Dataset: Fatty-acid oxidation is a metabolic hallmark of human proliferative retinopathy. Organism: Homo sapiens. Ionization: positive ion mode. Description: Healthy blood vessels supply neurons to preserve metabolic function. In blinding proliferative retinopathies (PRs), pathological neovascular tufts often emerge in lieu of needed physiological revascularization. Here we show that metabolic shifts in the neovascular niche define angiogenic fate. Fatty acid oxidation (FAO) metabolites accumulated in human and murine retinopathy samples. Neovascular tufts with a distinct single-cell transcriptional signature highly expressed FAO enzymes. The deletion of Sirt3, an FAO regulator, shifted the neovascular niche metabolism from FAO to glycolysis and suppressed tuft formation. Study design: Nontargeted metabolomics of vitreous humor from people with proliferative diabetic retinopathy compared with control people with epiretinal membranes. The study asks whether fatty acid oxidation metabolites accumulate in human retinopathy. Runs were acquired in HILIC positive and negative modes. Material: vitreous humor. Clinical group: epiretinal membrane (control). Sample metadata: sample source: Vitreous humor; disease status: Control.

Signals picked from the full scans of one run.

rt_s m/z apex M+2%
144 126.103 1.3e5 -
144 149.082 1.1e5 -
144 136.087 8.6e4 -
145 110.071 4.1e5 -
145 113.071 4.1e5 -
145 140.082 2.1e5 -
145 163.098 1.8e5 -
145 126.066 1.7e5 -
145 125.084 1.6e5 -
145 99.055 1.3e5 -
145 245.138 1.3e5 -
145 158.154 1.1e6 -
145 338.342 9.2e5 -
145 81.045 3.9e5 -
145 111.020 2.1e5 -
145 76.039 1.7e5 -
145 97.076 1.6e5 -
145 168.077 1.1e5 -
145 214.084 9.3e4 -
145 437.194 8.9e4 -
146 200.201 5.8e5 -
146 394.353 1.3e5 -
146 408.368 1.1e5 -
146 377.326 1.0e5 -
146 298.274 1.2e6 -
146 280.263 1.0e6 -
146 217.107 8.9e5 -
146 335.279 5.8e5 -
146 95.085 5.8e5 -
146 172.169 5.0e5 -
146 458.347 5.0e5 -
146 349.295 4.6e5 -
146 336.326 4.5e5 -
146 183.078 4.3e5 -
146 366.321 4.0e5 -
146 121.101 4.0e5 -
146 352.306 3.7e5 -
146 151.148 3.2e5 -
146 272.222 2.9e5 -
146 139.075 2.6e5 -
